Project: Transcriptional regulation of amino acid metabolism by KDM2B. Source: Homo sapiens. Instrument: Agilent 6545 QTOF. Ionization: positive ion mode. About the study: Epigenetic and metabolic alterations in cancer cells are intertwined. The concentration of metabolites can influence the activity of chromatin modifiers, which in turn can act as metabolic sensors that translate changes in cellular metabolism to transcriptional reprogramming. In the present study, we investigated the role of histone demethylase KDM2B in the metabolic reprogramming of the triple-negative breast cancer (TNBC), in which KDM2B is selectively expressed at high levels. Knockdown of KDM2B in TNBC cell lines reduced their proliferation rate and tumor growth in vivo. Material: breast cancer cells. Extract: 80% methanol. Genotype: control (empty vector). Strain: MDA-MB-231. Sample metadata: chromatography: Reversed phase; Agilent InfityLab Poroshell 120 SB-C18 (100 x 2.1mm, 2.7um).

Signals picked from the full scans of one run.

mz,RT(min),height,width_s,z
369.1312,1.55,1.6e5,4,-
310.9509,1.55,1.5e5,6,-
155.0423,1.55,1.5e5,3,-
190.9921,1.56,1.1e6,6,-
203.1383,1.56,9.8e5,3,-
590.0892,1.56,4.9e5,6,1
301.1101,1.56,3.4e5,3,-
612.0702,1.56,3.4e5,5,-
625.0817,1.56,3.3e5,4,-
257.1466,1.56,3.1e5,3,-
212.9739,1.56,2.1e5,6,-
245.0758,1.56,1.9e5,3,-
156.0417,1.56,1.9e5,3,-
111.0442,1.56,1.7e5,10,-
298.0242,1.56,1.6e5,4,-
252.0951,1.56,1.6e5,3,-
192.1590,1.56,1.6e5,7,-
634.0516,1.56,1.6e5,5,-
725.1673,1.56,1.5e5,3,-
187.0207,1.56,1.5e5,4,-
279.1544,1.57,1.1e6,5,-
261.1439,1.57,3.4e5,3,-
141.9584,1.57,1.9e5,7,-
360.0824,1.59,1.3e6,3,-
200.0315,1.59,5.7e5,6,-
158.9637,1.59,5.4e5,8,-
83.0496,1.59,4.7e5,6,-
382.0652,1.59,2.3e5,3,-
412.0412,1.59,2.2e5,4,-
219.1334,1.60,1.5e6,5,1
374.0414,1.60,1.3e6,5,1
606.9182,1.60,1.3e6,14,-
126.0548,1.60,9.0e5,6,-
150.9685,1.60,6.4e5,15,-
306.1654,1.60,5.7e5,3,-
241.1152,1.60,2.7e5,3,-
327.0074,1.60,2.2e5,19,-
396.0234,1.60,1.9e5,4,-
234.1442,1.61,7.3e5,3,-
178.0858,1.61,7.1e5,5,-
132.9581,1.61,5.9e5,14,-
179.0634,1.61,5.4e5,5,-
227.0421,1.61,4.7e5,3,-
207.1334,1.61,4.1e5,3,-
386.0467,1.61,3.9e5,3,-
483.9915,1.61,2.9e5,15,-
288.1949,1.61,2.7e5,18,-
175.9848,1.61,1.7e5,7,-
112.0506,1.62,1.5e6,3,-
364.0640,1.62,1.3e6,3,-
168.0651,1.62,1.2e6,3,-
228.0970,1.62,6.8e5,4,-
150.0547,1.62,4.4e5,3,-
134.9962,1.62,3.6e5,12,-
139.0498,1.63,1.5e6,3,-
993.1805,1.63,7.8e5,3,-
95.0858,1.63,1.7e5,4,-
346.0457,1.64,1.4e6,8,-
263.0684,1.64,9.6e5,5,-
215.0805,1.64,6.4e5,3,-
429.1540,1.64,5.8e5,2,-
129.0657,1.64,1.8e5,9,-
694.1248,1.64,1.7e5,2,-
946.7265,1.65,8.5e5,3,2
274.1036,1.65,5.9e5,5,-
1101.7698,1.65,4.2e5,3,-
867.9983,1.65,3.5e5,8,-
631.1696,1.65,3.3e5,4,-
491.1561,1.65,2.4e5,5,-
208.0809,1.65,2.2e5,6,-
190.1071,1.65,2.0e5,5,-
1075.7996,1.67,8.9e5,4,2
1100.2684,1.67,8.1e5,3,2
245.0587,1.67,6.9e5,5,-
142.0319,1.67,6.5e5,4,-
356.0744,1.67,3.2e5,7,-
793.1864,1.67,2.8e5,3,-
140.0372,1.67,2.6e5,3,-
235.0743,1.67,2.6e5,4,-
149.0118,1.67,1.6e5,6,-
162.0215,1.68,1.3e6,5,-
647.1651,1.68,1.2e6,5,1
645.1475,1.68,6.8e5,5,-
307.1008,1.68,5.5e5,6,-
322.0702,1.68,4.9e5,6,-
247.1396,1.68,4.9e5,5,-
173.0907,1.68,3.3e5,5,-
283.2630,1.68,2.4e5,12,-
105.6480,1.68,2.3e5,3,-
304.1132,1.68,2.1e5,7,-
97.0650,1.68,1.5e5,10,-
526.1801,1.69,6.9e5,3,-
254.5890,1.69,5.5e5,4,-
354.0953,1.69,5.2e5,10,-
944.2378,1.69,4.8e5,6,1
540.1610,1.69,4.3e5,4,-
277.1210,1.69,4.2e5,5,-
397.1640,1.69,3.7e5,5,-
321.0856,1.69,3.6e5,6,-
1086.7904,1.69,3.3e5,3,1
583.2028,1.69,3.2e5,4,-
669.0913,1.69,3.1e5,7,-
362.0102,1.69,2.9e5,7,-
181.0441,1.69,2.6e5,5,-
275.1099,1.69,2.4e5,4,-
653.1252,1.69,1.9e5,7,-
244.1284,1.69,1.6e5,10,-
198.0368,1.70,1.4e6,6,-
262.1277,1.70,1.3e6,5,-
134.0444,1.70,1.2e6,4,-
508.1712,1.70,3.6e5,3,-
933.7489,1.70,1.9e5,5,2
232.5991,1.70,1.7e5,3,-
251.0691,1.71,1.1e6,5,-
158.0445,1.71,9.8e5,5,-
231.0970,1.71,5.4e5,5,-
113.0209,1.71,4.7e5,5,-
114.0550,1.71,3.9e5,4,-
668.0846,1.71,2.3e5,6,-
250.0471,1.72,1.1e6,4,-
412.1380,1.72,7.9e5,4,1
205.0638,1.72,7.0e5,4,-
190.9631,1.72,6.9e5,5,-
379.1272,1.72,5.6e5,4,-
815.0837,1.72,5.3e5,9,1
473.1355,1.72,5.0e5,3,-
557.1310,1.72,2.8e5,3,-
139.0864,1.72,2.4e5,4,-
196.1805,1.72,2.0e5,5,-
229.1542,1.72,1.8e5,9,-
837.0663,1.72,1.8e5,5,-
141.0907,1.72,1.5e5,46,-
101.0033,1.73,9.3e5,5,-
221.9814,1.73,8.6e5,6,-
135.0274,1.73,8.1e5,3,-
157.0347,1.73,6.0e5,3,-
80.0250,1.73,5.2e5,6,-
650.9444,1.73,5.0e5,5,-
659.1371,1.73,3.7e5,8,-
207.9659,1.73,3.5e5,6,-
91.0393,1.73,3.3e5,33,-
282.1186,1.73,2.5e5,3,-
204.0862,1.73,1.7e5,13,-
203.2226,1.73,1.5e5,7,-
413.4168,1.75,1.3e6,113,1
180.0683,1.75,1.3e6,7,-
368.1479,1.75,9.8e5,3,1
352.0539,1.75,9.1e5,4,1
365.1118,1.75,8.7e5,4,-
395.1223,1.75,1.9e5,4,-
175.0896,1.76,1.4e6,28,-
171.0258,1.76,8.3e5,3,-
169.0353,1.76,6.3e5,4,-
131.0336,1.76,6.1e5,4,-
509.0060,1.76,3.7e5,21,1
375.1981,1.76,3.1e5,3,-
450.2366,1.76,3.1e5,3,-
384.1421,1.76,3.0e5,5,-
225.6220,1.76,2.9e5,3,-
257.0530,1.76,2.1e5,4,-
144.6048,1.76,1.8e5,3,-
188.0346,1.77,1.0e6,6,-
422.0354,1.77,1.5e5,14,-
189.1230,1.78,1.4e6,4,1
247.1281,1.78,1.4e6,4,1
529.9835,1.78,7.0e5,13,-
264.1544,1.78,6.6e5,6,-
322.1055,1.78,2.0e5,6,-
94.0654,1.78,1.9e5,19,-
608.0878,1.78,1.8e5,11,-
757.0880,1.78,1.8e5,7,-
234.0965,1.78,1.6e5,10,-
420.0554,1.78,1.6e5,7,-
544.0815,1.78,1.6e5,3,-
160.1442,1.79,6.8e5,5,-
119.0854,1.79,4.2e5,30,-
405.2077,1.80,1.2e6,4,1
236.9976,1.80,9.5e5,5,-
187.1259,1.80,6.4e5,28,-
157.0128,1.80,5.4e5,5,-
233.1127,1.80,3.3e5,4,-
382.1268,1.80,3.0e5,5,1
174.1273,1.80,2.8e5,38,-
235.1686,1.80,1.7e5,19,-
147.0285,1.82,1.3e6,5,-
139.0022,1.82,1.2e6,6,-
407.0420,1.82,8.1e5,4,1
366.0961,1.82,5.3e5,5,1
111.0078,1.82,5.2e5,4,-
230.9896,1.82,5.1e5,5,1
250.0375,1.82,4.4e5,5,-
291.9502,1.82,3.8e5,6,-
132.1016,1.82,3.8e5,16,-
444.0307,1.82,3.8e5,16,1
483.9906,1.82,3.5e5,22,1
429.0248,1.82,2.7e5,4,1
143.0337,1.82,2.7e5,27,-
238.0916,1.82,2.5e5,5,-
292.9586,1.82,2.1e5,6,-
302.1343,1.82,2.0e5,8,-
592.9406,1.82,1.9e5,15,-
191.9713,1.82,1.8e5,14,-
752.9404,1.82,1.7e5,4,1
83.0496,1.82,1.5e5,31,-
255.0803,1.83,7.4e5,4,2
267.1003,1.83,7.1e5,4,-
509.1547,1.83,5.9e5,4,1
172.1521,1.83,4.5e5,34,-
104.1071,1.83,4.2e5,126,-
120.9808,1.83,3.9e5,18,-
191.1458,1.83,2.3e5,48,-
89.0794,1.83,2.2e5,33,-
297.0842,1.83,2.0e5,9,-
276.9859,1.83,1.9e5,6,-
304.1128,1.84,6.0e5,5,1
248.1483,1.84,5.5e5,4,-
221.1489,1.84,4.0e5,10,1
208.0633,1.84,3.7e5,4,-
245.0764,1.84,3.0e5,6,-
326.0950,1.84,1.7e5,5,-
253.1211,1.84,1.6e5,4,-
239.0844,1.86,2.7e5,4,-
436.1480,1.87,7.7e5,4,1
514.1081,1.87,1.9e5,5,1
149.0119,1.87,1.8e5,13,-
186.0757,1.87,1.8e5,15,-
623.9449,1.87,1.5e5,10,-
164.9841,1.89,8.1e5,29,-
134.0597,1.89,4.5e5,4,-
154.0858,1.89,3.8e5,4,-
167.9711,1.89,2.4e5,6,-
500.1172,1.89,1.7e5,6,1
209.0964,1.89,1.7e5,4,-
172.9764,1.90,1.9e5,13,-
337.1592,1.90,1.6e5,5,-
202.1797,1.91,3.3e5,4,-
156.0765,1.92,1.5e6,4,-
328.1053,1.92,1.4e6,6,1
310.0947,1.92,8.8e5,6,1
158.0809,1.92,6.3e5,33,-
155.0811,1.92,5.1e5,5,-
129.1023,1.92,4.7e5,6,-
290.1338,1.92,4.3e5,5,-
125.0708,1.92,2.6e5,3,-
380.1108,1.93,3.0e5,6,-
198.0730,1.93,2.0e5,14,-
314.0833,1.94,1.3e6,6,-
523.9971,1.94,6.1e5,57,-
278.5719,1.94,2.9e5,9,-
427.0985,1.94,2.1e5,9,-
847.1944,1.94,1.7e5,3,1
256.0810,1.94,1.6e5,8,-
96.0422,1.96,7.0e5,5,-
303.0557,1.96,4.3e5,6,-
104.0707,1.96,3.6e5,9,-
107.0703,1.96,3.4e5,5,-
360.1391,1.96,3.3e5,5,-
556.1381,1.96,3.2e5,5,1
217.1177,1.96,3.0e5,9,-
348.0690,1.96,2.6e5,6,-
818.9984,1.96,1.6e5,5,1
797.2454,1.97,7.3e5,4,1
410.1162,1.97,6.1e5,5,1
404.0135,1.97,3.5e5,5,-
539.1598,1.97,2.8e5,4,-
358.0082,1.97,2.3e5,6,-
813.2155,1.97,2.2e5,3,-
390.0340,1.97,2.0e5,5,-
192.0321,1.97,1.5e5,3,-
168.0052,1.98,5.8e5,4,-
359.0157,1.98,5.5e5,6,1
190.1069,1.98,2.6e5,5,-
201.1226,1.98,2.3e5,10,-
442.0543,1.98,2.2e5,3,-
246.0279,1.98,2.1e5,7,-
792.2881,1.98,1.9e5,3,-
487.0508,1.98,1.7e5,3,-
315.0112,1.98,1.6e5,3,-
121.0397,1.99,9.1e5,3,-
343.0442,1.99,3.5e5,6,-
274.9713,1.99,3.4e5,7,-
689.9553,1.99,2.6e5,6,-
409.1375,1.99,2.3e5,5,-
246.1439,1.99,2.1e5,6,-
245.1124,1.99,2.0e5,8,-
262.0007,1.99,1.9e5,8,-
420.1963,1.99,1.8e5,6,-
215.1385,1.99,1.7e5,19,-
426.0964,2.00,1.2e6,10,-
229.9743,2.00,8.3e5,7,-
260.9920,2.00,8.3e5,8,-
198.2086,2.00,4.6e5,39,-
232.0121,2.00,3.2e5,8,-
204.1339,2.00,2.9e5,3,-
291.1178,2.00,2.0e5,5,-
184.0574,2.01,1.2e6,3,-
437.1327,2.01,4.0e5,4,1
120.0654,2.02,1.4e6,37,-
250.0372,2.04,3.6e5,10,-
207.1333,2.04,1.9e5,4,-
181.0525,2.05,4.3e5,3,-
178.0857,2.05,2.4e5,6,-
380.1108,2.06,1.2e6,6,1
133.0791,2.06,9.4e5,38,-
319.1127,2.06,4.0e5,3,-
199.1800,2.06,2.6e5,68,-
602.1849,2.06,2.4e5,5,1
297.1078,2.07,3.2e5,4,-
587.5375,2.07,1.7e5,5,-
234.0343,2.07,1.5e5,7,-
184.0728,2.08,4.5e5,8,-
322.1055,2.08,3.8e5,3,-
115.0754,2.08,2.1e5,33,-
276.1182,2.08,2.0e5,6,-
484.1160,2.08,1.8e5,5,-
339.0560,2.08,1.7e5,4,-
102.0551,2.09,1.5e6,12,-
338.1008,2.09,6.9e5,6,-
251.1231,2.09,4.2e5,7,-
340.0804,2.09,4.1e5,5,-
289.9952,2.09,3.2e5,5,-
666.0690,2.09,3.0e5,6,-
306.1290,2.09,2.9e5,5,-
324.0856,2.09,2.8e5,4,-
310.0859,2.09,2.7e5,8,-
919.2326,2.09,2.5e5,3,2
420.5882,2.09,2.4e5,6,2
417.0913,2.09,2.3e5,4,-
248.1484,2.09,2.2e5,5,-
802.2212,2.09,2.1e5,4,-
651.1090,2.09,1.8e5,6,1
401.6140,2.09,1.5e5,3,-
326.0559,2.10,3.8e5,6,2
288.9871,2.10,3.3e5,6,-
667.0766,2.10,2.9e5,6,1
639.6148,2.10,2.2e5,4,2
335.0423,2.10,1.9e5,6,-
95.0858,2.10,1.6e5,28,-
635.1396,2.12,1.4e6,6,1
364.1161,2.12,7.9e5,5,1
230.1855,2.12,7.1e5,5,1
153.0404,2.12,4.5e5,5,-
334.0417,2.12,3.8e5,6,2
429.1180,2.12,3.2e5,3,2
587.0351,2.12,2.4e5,6,-
118.9789,2.12,2.3e5,31,-
333.5375,2.12,2.2e5,6,-
277.1385,2.12,2.1e5,5,1
275.0077,2.12,1.7e5,5,-
210.0426,2.14,1.4e6,5,1
533.1219,2.15,5.1e5,4,1
248.0313,2.15,2.7e5,6,-
264.0708,2.15,2.6e5,5,-
540.2024,2.15,2.1e5,4,1
467.6178,2.15,1.5e5,4,2
192.0861,2.16,6.0e5,4,1
132.1017,2.16,3.4e5,15,-
87.0808,2.16,2.5e5,66,-
266.0416,2.16,1.8e5,4,-
267.1446,2.17,7.9e5,5,-
207.1332,2.17,4.5e5,4,1
360.0324,2.17,3.7e5,6,1
286.0551,2.17,2.6e5,5,-
205.1180,2.17,2.6e5,4,-
366.0398,2.17,1.7e5,6,-
304.0658,2.19,1.4e6,5,1
665.1280,2.19,1.2e6,4,1
118.0863,2.19,1.0e6,106,-
660.1733,2.19,8.7e5,4,1
339.1026,2.19,5.5e5,5,-
277.0849,2.19,5.1e5,4,-
367.1338,2.19,5.0e5,4,1
194.1171,2.19,4.1e5,13,-
120.9808,2.19,4.1e5,10,-
420.9935,2.19,3.9e5,4,1
221.1488,2.19,3.5e5,15,-
276.0708,2.19,3.4e5,4,-
295.0947,2.19,3.1e5,4,-
269.1599,2.19,2.2e5,4,1
258.0603,2.19,2.0e5,4,-
459.1151,2.19,1.6e5,4,-
213.1228,2.20,2.4e5,10,-
173.0285,2.20,2.0e5,5,-
249.0534,2.20,1.6e5,4,-
198.0968,2.20,1.5e5,25,-
371.1440,2.21,1.1e6,4,1
265.1385,2.21,3.2e5,3,-
85.0289,2.21,3.0e5,11,-
641.1599,2.21,2.9e5,3,-
343.1496,2.21,2.1e5,3,-
89.0713,2.22,2.7e5,3,-
254.1124,2.22,2.2e5,6,-
172.9765,2.22,2.0e5,6,-
435.1863,2.22,1.5e5,6,-
185.1643,2.23,8.2e5,6,-
357.1644,2.23,2.2e5,5,-
113.0598,2.23,1.6e5,10,-
121.0646,2.24,8.4e5,4,-
342.0717,2.24,5.9e5,4,-
385.1366,2.24,5.6e5,3,1
